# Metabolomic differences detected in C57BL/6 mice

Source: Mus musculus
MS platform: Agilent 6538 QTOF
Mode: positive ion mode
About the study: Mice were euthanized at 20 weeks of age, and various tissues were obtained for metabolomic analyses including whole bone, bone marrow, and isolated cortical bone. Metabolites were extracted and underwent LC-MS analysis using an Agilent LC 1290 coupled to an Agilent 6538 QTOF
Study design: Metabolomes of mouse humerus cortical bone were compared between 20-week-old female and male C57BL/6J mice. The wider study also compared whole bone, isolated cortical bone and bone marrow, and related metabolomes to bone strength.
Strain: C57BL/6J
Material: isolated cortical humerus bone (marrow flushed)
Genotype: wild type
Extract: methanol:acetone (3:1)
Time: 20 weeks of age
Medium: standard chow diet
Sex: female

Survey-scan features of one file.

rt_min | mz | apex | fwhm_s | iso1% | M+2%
3.91 | 564.795 | 1.7e3 | 14 | - | -
3.91 | 874.641 | 1.7e3 | 16 | - | -
3.91 | 798.713 | 1.6e3 | 8 | - | -
3.91 | 546.823 | 1.6e3 | 15 | - | -
3.91 | 916.625 | 1.4e3 | 19 | - | -
3.91 | 615.863 | 1.4e3 | 10 | - | -
3.91 | 908.681 | 1.4e3 | 10 | - | -
3.91 | 724.778 | 1.3e3 | 10 | - | -
3.91 | 580.776 | 1.3e3 | 11 | - | -
3.91 | 772.705 | 1.3e3 | 11 | - | -
3.91 | 1052.601 | 1.3e3 | 10 | - | -
3.93 | 160.132 | 6.4e3 | 18 | - | -
3.93 | 264.839 | 5.4e3 | 12 | - | -
3.93 | 250.862 | 4.5e3 | 22 | - | -
3.93 | 193.120 | 2.6e3 | 10 | - | -
3.93 | 646.759 | 2.0e3 | 12 | - | -
3.93 | 572.824 | 2.0e3 | 11 | - | -
3.93 | 824.712 | 1.8e3 | 10 | - | -
3.93 | 268.257 | 1.8e3 | 15 | - | -
3.93 | 666.391 | 1.7e3 | 8 | - | -
3.93 | 832.661 | 1.7e3 | 11 | - | -
3.93 | 454.824 | 1.6e3 | 11 | - | -
3.93 | 520.815 | 1.6e3 | 11 | - | -
3.93 | 756.731 | 1.6e3 | 20 | - | -
3.93 | 814.685 | 1.6e3 | 11 | - | -
3.93 | 716.739 | 1.6e3 | 8 | - | -
3.93 | 394.869 | 1.6e3 | 15 | - | -
3.93 | 884.675 | 1.5e3 | 11 | - | -
3.93 | 688.741 | 1.5e3 | 11 | - | -
3.93 | 732.720 | 1.5e3 | 11 | - | -
3.93 | 840.691 | 1.4e3 | 5 | - | -
3.93 | 370.864 | 1.3e3 | 10 | - | -
3.93 | 842.692 | 1.3e3 | 11 | - | -
3.93 | 412.851 | 1.2e3 | 11 | - | -
3.96 | 655.349 | 2.5e3 | 15 | 65 | -
3.96 | 274.870 | 2.4e3 | 12 | - | -
3.96 | 620.758 | 2.0e3 | 10 | - | -
3.96 | 378.897 | 1.8e3 | 12 | - | -
3.96 | 816.692 | 1.7e3 | 8 | - | -
3.96 | 662.733 | 1.5e3 | 10 | - | -
3.98 | 647.865 | 2.9e3 | 14 | - | -
3.98 | 653.330 | 2.8e3 | 10 | - | -
3.98 | 642.362 | 2.8e3 | 10 | 61 | -
3.98 | 190.908 | 2.3e3 | 11 | - | -
3.98 | 452.824 | 2.2e3 | 15 | - | -
3.98 | 504.843 | 1.6e3 | 11 | - | -
3.98 | 898.651 | 1.2e3 | 8 | - | -
3.98 | 438.850 | 1.2e3 | 10 | - | -
4.00 | 317.953 | 6.6e3 | 7 | - | -
4.00 | 333.931 | 3.7e3 | 7 | - | -
4.00 | 259.999 | 3.4e3 | 5 | - | -
4.00 | 158.092 | 2.6e3 | 65 | - | -
4.00 | 319.953 | 2.2e3 | 8 | - | -
4.00 | 115.048 | 1.6e3 | 15 | - | -
4.00 | 462.855 | 1.6e3 | 11 | - | -
4.00 | 686.443 | 1.6e3 | 8 | - | -
4.02 | 114.065 | 8.3e3 | 14 | - | -
4.02 | 329.087 | 6.8e3 | 8 | - | -
4.02 | 327.984 | 6.6e3 | 8 | - | -
4.02 | 312.009 | 5.9e3 | 8 | - | -
4.02 | 345.061 | 4.6e3 | 7 | - | -
4.02 | 669.302 | 3.9e3 | 8 | - | -
4.02 | 403.017 | 2.8e3 | 5 | - | -
4.02 | 249.970 | 1.9e3 | 7 | - | -
4.02 | 629.880 | 1.5e3 | 15 | - | -
4.02 | 161.106 | 1.5e3 | 19 | - | -
4.02 | 275.973 | 1.5e3 | 5 | - | -
4.05 | 605.892 | 5.0e3 | 14 | 55 | -
4.05 | 613.880 | 4.8e3 | 15 | 48 | -
4.05 | 627.892 | 4.0e3 | 11 | - | -
4.05 | 650.346 | 3.9e3 | 12 | 69 | -
4.05 | 244.023 | 2.7e3 | 7 | - | -
4.05 | 609.871 | 2.3e3 | 11 | - | -
4.05 | 1213.693 | 2.0e3 | 12 | 89 | -
4.05 | 620.411 | 1.9e3 | 7 | - | -
4.07 | 1209.717 | 3.6e3 | 12 | 62 | -
4.07 | 396.966 | 3.3e3 | 8 | - | -
4.07 | 380.992 | 2.7e3 | 14 | - | -
4.07 | 702.417 | 2.7e3 | 11 | 72 | -
4.09 | 323.033 | 8.2e3 | 11 | - | -
4.09 | 486.003 | 3.7e3 | 7 | - | -
4.09 | 694.430 | 3.7e3 | 11 | 74 | -
4.09 | 301.049 | 2.9e3 | 7 | - | -
4.09 | 177.037 | 2.3e3 | 7 | - | -
4.09 | 596.869 | 1.5e3 | 12 | - | -
4.09 | 941.757 | 1.4e3 | 11 | - | -
4.09 | 442.925 | 1.3e3 | 7 | - | -
4.11 | 495.920 | 5.6e3 | 8 | - | -
4.11 | 374.934 | 5.0e3 | 8 | - | -
4.11 | 470.028 | 4.4e3 | 8 | - | -
4.11 | 626.942 | 4.3e3 | 10 | - | -
4.11 | 111.088 | 4.2e3 | 87 | - | -
4.11 | 391.022 | 3.7e3 | 8 | - | -
4.11 | 327.877 | 3.4e3 | 18 | - | -
4.11 | 350.920 | 3.3e3 | 26 | - | -
4.11 | 392.909 | 3.1e3 | 10 | - | -
4.11 | 642.918 | 3.1e3 | 15 | - | -
4.11 | 610.962 | 2.5e3 | 8 | - | -
4.11 | 604.899 | 2.3e3 | 20 | - | -
4.11 | 376.930 | 1.9e3 | 8 | - | -
